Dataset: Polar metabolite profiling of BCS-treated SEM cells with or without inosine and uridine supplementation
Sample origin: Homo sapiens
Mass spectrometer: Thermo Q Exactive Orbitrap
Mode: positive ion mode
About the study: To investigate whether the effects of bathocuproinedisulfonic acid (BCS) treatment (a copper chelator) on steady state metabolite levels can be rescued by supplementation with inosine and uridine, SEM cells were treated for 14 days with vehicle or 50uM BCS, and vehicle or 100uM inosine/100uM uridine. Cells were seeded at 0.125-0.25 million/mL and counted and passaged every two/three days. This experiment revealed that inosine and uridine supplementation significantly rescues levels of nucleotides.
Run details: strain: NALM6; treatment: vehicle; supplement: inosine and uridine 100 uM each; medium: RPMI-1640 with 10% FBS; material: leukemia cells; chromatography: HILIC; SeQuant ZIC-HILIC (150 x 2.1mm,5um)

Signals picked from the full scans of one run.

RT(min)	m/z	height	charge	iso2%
6.50	217.071	2.5e5	-	-
6.50	240.050	2.1e5	-	-
6.50	168.011	1.7e5	-	-
6.50	149.060	1.5e5	-	-
6.50	166.086	1.5e5	-	-
6.50	179.064	1.2e5	-	-
6.50	368.099	1.1e5	-	-
6.52	385.128	4.9e5	-	-
6.52	246.001	4.4e5	-	-
6.52	426.124	4.1e5	-	-
6.52	243.049	3.1e5	-	-
6.52	366.053	1.5e5	-	-
6.52	272.076	1.2e5	-	-
6.52	138.091	1.2e5	-	-
6.54	208.170	1.6e5	-	-
6.54	160.097	1.2e5	-	-
6.54	168.069	1.1e5	-	-
6.54	518.256	1.0e5	-	-
6.56	195.123	6.9e5	-	-
6.56	329.047	5.5e5	-	-
6.56	422.129	2.1e5	-	-
6.56	158.096	1.5e5	-	-
6.56	290.268	1.4e5	-	-
6.56	157.050	1.4e5	-	-
6.56	350.326	1.1e5	-	-
6.56	87.399	8.8e4	-	-
6.58	244.129	6.0e5	-	-
6.58	213.123	3.9e5	-	-
6.58	247.128	3.5e5	-	-
6.58	150.027	1.8e5	-	-
6.58	200.164	1.6e5	-	-
6.58	233.113	1.3e5	-	-
6.58	344.227	1.2e5	-	-
6.58	158.081	1.1e5	-	-
6.60	201.051	2.5e5	-	-
6.60	129.102	2.4e5	-	-
6.60	548.504	1.3e5	-	-
6.62	810.132	5.6e5	1	-
6.62	506.257	1.3e5	-	-
6.62	244.081	1.2e5	-	-
6.62	333.062	1.2e5	-	-
6.62	317.097	1.1e5	-	-
6.62	408.113	1.0e5	-	-
6.64	307.113	1.5e5	-	-
6.64	318.079	1.3e5	-	-
6.64	123.080	1.2e5	-	-
6.64	353.324	1.1e5	-	-
6.64	438.220	9.9e4	-	-
6.66	234.097	7.9e5	-	-
6.66	329.061	3.1e5	-	-
6.66	172.133	2.4e5	-	-
6.66	445.382	1.8e5	-	-
6.66	112.076	1.4e5	-	-
6.66	243.097	1.2e5	-	-
6.66	351.043	1.1e5	-	-
6.68	372.140	3.3e5	-	-
6.68	316.063	2.5e5	-	-
6.68	256.175	1.7e5	-	-
6.68	252.071	1.5e5	-	-
6.70	257.026	6.2e5	-	-
6.70	202.180	1.4e5	-	-
6.70	245.113	1.3e5	-	-
6.72	215.055	3.9e5	-	-
6.72	154.044	1.7e5	-	-
6.72	175.148	1.3e5	-	-
6.72	362.108	1.1e5	-	-
6.72	95.060	1.0e5	-	-
6.74	149.027	3.5e5	-	-
6.74	227.102	2.3e5	-	-
6.74	168.049	2.1e5	-	-
6.74	345.081	1.7e5	-	-
6.74	230.175	1.4e5	-	-
6.74	142.123	1.4e5	-	-
6.74	176.139	1.4e5	-	-
6.74	237.169	1.1e5	-	-
6.76	204.087	6.4e5	-	-
6.76	75.100	1.4e5	-	-
6.76	570.457	9.6e4	-	-
6.77	292.113	4.9e5	-	-
6.77	167.057	2.5e5	-	-
6.77	186.076	2.4e5	-	-
6.77	245.076	2.1e5	-	-
6.77	379.086	1.9e5	-	-
6.77	216.050	1.7e5	-	-
6.77	203.062	1.5e5	-	-
6.77	472.240	1.4e5	-	-
6.77	159.076	1.3e5	-	-
6.79	148.097	3.4e5	-	-
6.79	225.048	1.5e5	-	-
6.79	172.141	1.4e5	-	-
6.79	403.084	1.3e5	-	-
6.81	666.131	4.2e5	-	-
6.81	170.118	2.3e5	-	-
6.81	253.111	1.7e5	-	-
6.81	387.089	1.4e5	-	-
6.81	242.175	1.1e5	-	-
6.83	362.121	1.8e5	-	-
6.83	285.013	1.6e5	-	-
6.83	428.384	1.4e5	-	-
6.83	251.076	1.3e5	-	-
6.83	312.092	1.0e5	-	-
6.85	192.039	2.7e5	-	-
6.85	283.175	1.3e5	-	-
6.85	147.080	1.0e5	-	-
6.85	461.206	9.0e4	-	-
6.87	366.115	6.1e5	-	-
6.87	248.076	4.6e5	-	-
6.87	734.568	4.3e5	-	-
6.87	173.021	4.2e5	-	-
6.87	98.984	2.5e5	-	-
6.87	178.159	2.3e5	-	-
6.89	438.100	8.9e5	-	-
6.89	137.035	4.3e5	-	-
6.89	366.139	2.4e5	-	-
6.89	393.102	1.3e5	-	-
6.89	413.062	1.3e5	-	-
6.89	186.124	1.2e5	-	-
6.91	167.045	7.2e5	-	-
6.91	280.102	5.1e5	-	-
6.91	305.001	5.1e5	-	-
6.91	116.037	2.7e5	-	-
6.91	774.634	1.8e5	-	-
6.91	365.107	1.7e5	-	-
6.91	358.367	1.5e5	-	-
6.91	498.109	1.4e5	-	-
6.91	81.045	1.2e5	-	-
6.91	775.601	1.1e5	-	-
6.93	298.093	5.2e5	-	-
6.93	236.150	5.2e5	-	-
6.93	275.074	5.0e5	-	-
6.93	303.049	3.9e5	-	-
6.93	204.070	3.7e5	-	-
6.93	144.065	2.4e5	-	-
6.93	147.092	2.1e5	-	-
6.93	84.509	1.9e5	-	-
6.93	315.080	1.8e5	-	-
6.93	188.055	1.7e5	-	-
6.93	178.123	1.7e5	-	-
6.93	219.057	1.6e5	-	-
6.93	400.125	1.3e5	-	-
6.93	229.957	9.0e4	-	-
6.95	276.071	8.9e5	1	-
6.95	155.045	7.0e5	-	-
6.95	762.591	7.0e5	1	-
6.95	192.043	5.4e5	-	-
6.95	790.621	3.8e5	-	-
6.95	116.067	3.7e5	-	-
6.95	284.097	2.9e5	-	-
6.95	812.614	2.8e5	1	-
6.95	211.169	2.2e5	-	-
6.95	386.128	2.1e5	-	-
6.95	398.129	2.0e5	-	-
6.95	706.536	1.7e5	-	-
6.95	264.088	1.5e5	-	-
6.95	811.602	1.4e5	-	-
6.95	772.582	1.2e5	-	-
6.95	188.128	1.2e5	-	-
6.95	170.096	1.1e5	-	-
6.95	87.623	9.9e4	-	-
6.97	236.076	9.0e5	-	-
6.97	278.087	6.2e5	-	-
6.97	454.119	5.6e5	-	-
6.97	196.073	4.0e5	-	-
6.97	260.076	3.7e5	-	-
6.97	311.108	3.1e5	-	-
6.97	322.106	3.1e5	-	-
6.97	171.040	3.1e5	-	-
6.97	813.682	2.4e5	1	-
6.97	322.008	1.9e5	-	-
6.97	745.592	1.8e5	-	-
6.97	173.044	1.5e5	-	-
6.97	143.045	1.5e5	-	-
6.97	815.696	1.5e5	-	-
6.97	71.939	1.5e5	-	-
6.97	325.092	1.4e5	-	-
6.97	168.066	1.3e5	-	-
6.97	364.123	1.3e5	-	-
6.97	748.613	1.3e5	-	-
6.97	200.055	1.2e5	-	-
6.97	364.098	1.2e5	-	-
6.99	249.060	5.6e5	-	-
6.99	326.088	4.8e5	-	-
6.99	231.050	4.7e5	-	-
6.99	192.059	4.5e5	-	-
6.99	331.044	4.3e5	-	-
6.99	192.057	4.2e5	-	-
6.99	89.035	2.1e5	-	-
6.99	392.118	2.0e5	-	-
6.99	192.035	1.7e5	-	-
6.99	300.994	1.5e5	-	-
6.99	297.097	1.3e5	-	-
6.99	138.079	1.2e5	-	-
7.01	190.071	3.4e5	-	-
7.01	500.105	2.2e5	-	-
7.01	239.066	2.1e5	-	-
7.01	160.060	1.9e5	-	-
7.01	368.118	1.8e5	-	-
7.01	336.073	1.7e5	-	-
7.01	770.602	1.6e5	-	-
7.01	118.050	1.5e5	-	-
7.01	209.003	1.3e5	-	-
7.01	140.034	1.1e5	-	-
7.01	95.060	1.0e5	-	-
7.02	271.042	3.3e5	-	-
7.02	472.110	3.2e5	-	-
7.02	399.088	2.7e5	-	-
7.02	193.047	2.1e5	-	-
7.02	359.039	2.0e5	-	-
7.02	440.103	1.7e5	-	-
7.02	796.618	1.5e5	-	-
7.02	213.039	1.2e5	-	-
7.02	362.108	1.2e5	-	-
7.02	395.995	1.1e5	-	-
7.02	273.071	1.1e5	-	-
7.02	305.097	9.5e4	-	-
7.04	210.061	6.9e5	-	-
7.04	282.118	4.2e5	-	-
7.04	138.076	3.8e5	-	-
7.04	264.107	2.6e5	-	-
7.04	216.087	2.4e5	-	-
7.04	218.066	2.3e5	-	-
7.04	814.629	2.1e5	-	-
7.04	152.047	1.9e5	-	-
7.04	295.085	1.9e5	-	-
7.04	383.093	1.5e5	-	-
7.04	408.113	1.4e5	-	-
7.04	160.097	9.6e4	-	-
7.06	180.087	5.5e5	-	-
7.06	354.083	4.8e5	-	-
7.06	265.103	2.9e5	-	-
7.06	704.577	2.1e5	-	-
7.06	259.092	2.1e5	-	-
7.06	198.185	2.0e5	-	-
7.06	380.118	1.8e5	-	-
7.06	158.096	1.4e5	-	-
7.06	164.092	1.3e5	-	-
7.06	150.112	1.2e5	-	-
7.06	195.061	1.2e5	-	-
7.06	137.071	1.1e5	-	-
7.06	186.124	1.1e5	-	-
7.06	168.069	1.0e5	-	-
7.08	401.214	3.6e5	-	-
7.08	358.125	2.2e5	-	-
7.08	352.123	1.4e5	-	-
7.08	233.046	1.2e5	-	-
7.08	400.305	9.1e4	-	-
7.10	230.113	2.4e5	-	-
7.10	176.055	1.8e5	-	-
7.10	201.040	1.5e5	-	-
7.12	252.144	8.0e5	-	-
7.12	214.071	3.3e5	-	-
7.12	215.066	3.2e5	-	-
7.12	357.081	2.7e5	-	-
7.12	291.082	2.3e5	-	-
7.12	238.092	2.2e5	-	-
7.12	198.149	2.0e5	-	-
7.12	304.066	1.6e5	-	-
7.12	747.571	1.1e5	-	-
7.14	231.097	7.5e5	-	-
7.14	319.124	1.4e5	-	-
7.16	397.073	4.2e5	-	-
7.16	175.043	2.8e5	-	-
7.16	162.076	2.8e5	-	-
7.16	774.598	2.1e5	-	-
7.16	349.087	2.1e5	-	-
7.16	234.061	1.7e5	-	-
7.16	196.060	1.5e5	-	-
7.16	213.160	1.3e5	-	-
7.16	184.060	1.2e5	-	-
7.18	253.104	4.7e5	-	-
7.18	319.076	3.9e5	-	-
7.18	146.081	3.2e5	-	-
7.18	205.118	2.2e5	-	-
7.18	263.087	1.9e5	-	-
7.18	174.128	1.2e5	-	-
7.20	220.081	6.8e5	-	-
7.20	191.978	1.8e5	-	-
7.20	187.108	1.7e5	-	-
7.20	332.061	1.6e5	-	-
7.20	194.066	1.3e5	-	-
7.20	335.058	1.2e5	-	-
7.22	321.092	2.0e5	-	-
7.22	242.066	1.5e5	-	-
7.22	152.034	1.4e5	-	-
7.22	245.113	1.3e5	-	-
7.22	314.146	1.1e5	-	-
7.24	191.066	7.7e5	-	-
7.24	268.102	5.1e5	-	-
7.24	375.198	4.3e5	-	-
7.24	191.102	4.0e5	-	-
7.24	277.102	3.8e5	-	-
7.24	146.980	2.7e5	-	-
7.24	208.081	2.6e5	-	-
7.24	327.008	2.2e5	-	-
7.24	234.077	2.1e5	-	-
7.24	312.092	1.6e5	-	-
7.24	283.078	1.6e5	-	-
7.24	100.039	1.5e5	-	-
7.24	204.044	1.3e5	-	-
7.24	280.162	1.3e5	-	-
7.24	428.384	1.3e5	-	-
7.24	157.061	1.3e5	-	-
7.24	155.081	8.9e4	-	-
7.26	202.071	7.2e5	-	-
7.26	144.982	7.1e5	-	-
7.26	178.071	3.8e5	-	-
7.26	236.014	2.7e5	-	-
7.26	329.005	2.4e5	-	-
7.26	230.006	2.2e5	-	-
7.26	405.100	2.0e5	-	-
7.26	303.068	1.6e5	-	-
7.26	345.042	1.3e5	-	-
7.26	384.295	1.2e5	-	-
7.26	95.060	9.4e4	-	-
7.27	227.183	3.3e5	-	-
7.27	273.057	2.1e5	-	-
7.27	314.084	1.7e5	-	-
7.27	437.092	1.6e5	-	-
7.27	124.039	1.3e5	-	-
7.27	336.072	1.2e5	-	-
7.27	330.102	1.1e5	-	-
7.27	128.143	1.0e5	-	-
7.27	229.118	9.8e4	-	-
7.29	291.068	4.8e5	-	-
7.29	208.170	1.6e5	-	-
7.29	400.305	1.2e5	-	-
7.29	716.557	1.2e5	-	-
7.29	768.587	1.0e5	-	-
7.31	86.096	4.4e5	-	-
7.31	290.134	3.8e5	-	-
7.31	205.086	3.7e5	-	-
7.31	114.091	2.4e5	-	-
7.31	216.050	1.4e5	-	-
7.31	125.090	1.3e5	-	-
7.33	548.504	1.7e5	-	-
7.33	142.086	1.2e5	-	-
7.35	336.326	3.3e5	-	-
7.35	251.185	3.0e5	-	-
7.35	131.086	2.4e5	-	-
7.35	433.094	1.7e5	-	-
7.35	302.243	1.7e5	-	-
7.35	123.040	1.7e5	-	-
7.37	258.136	4.1e5	-	-
7.37	132.106	3.2e5	-	-
7.37	102.091	2.0e5	-	-
7.37	123.080	1.4e5	-	-
7.37	237.196	1.1e5	-	-
7.39	71.073	5.7e5	-	-
7.39	394.134	2.0e5	-	-
7.39	172.141	1.5e5	-	-
7.39	286.248	1.1e5	-	-
7.41	258.215	8.6e5	-	-
7.41	259.126	3.0e5	-	-
7.41	123.100	2.4e5	-	-
7.41	188.176	2.2e5	-	-
7.41	230.175	1.6e5	-	-
7.43	132.036	9.6e5	-	-
7.43	258.083	7.5e5	-	-
7.43	402.132	7.5e5	-	-
7.43	74.060	6.3e5	-	-
7.43	258.061	3.2e5	-	-
7.43	405.208	2.6e5	-	-
7.43	175.072	2.2e5	-	-
7.43	708.487	1.6e5	-	-
7.43	149.060	1.3e5	-	-
7.45	258.228	4.4e5	-	-
7.45	499.215	4.0e5	-	-
7.45	150.128	3.6e5	-	-
7.45	294.108	2.6e5	-	-
7.45	412.389	2.4e5	-	-
7.45	256.140	2.2e5	-	-
7.45	258.184	2.1e5	-	-
7.47	283.109	6.8e5	-	-
7.47	274.091	6.4e5	-	-
7.47	354.083	5.5e5	-	-
7.47	296.065	4.7e5	-	-
7.47	147.029	2.9e5	-	-
7.47	194.117	2.8e5	-	-
7.47	151.096	2.1e5	-	-
7.47	112.087	2.0e5	-	-
7.47	176.092	1.7e5	-	-
7.49	71.073	9.2e5	-	-
7.49	258.031	2.8e5	-	-
7.50	316.162	3.8e5	-	-
7.50	90.091	3.8e5	-	-
7.50	185.077	2.9e5	-	-
7.50	526.431	2.3e5	-	-
7.52	258.079	7.7e5	-	-
7.52	292.102	5.2e5	-	-
7.54	132.106	9.3e5	-	-
7.54	87.079	5.6e5	-	-
7.54	156.077	5.5e5	-	-
7.54	132.096	5.3e5	-	-
7.54	332.094	4.7e5	-	-
7.54	263.145	4.1e5	-	-
7.54	676.062	3.7e5	-	-
7.54	576.410	3.6e5	-	-
7.54	438.378	2.7e5	-	-
7.56	132.092	5.7e5	-	-
7.56	124.997	4.4e5	-	-
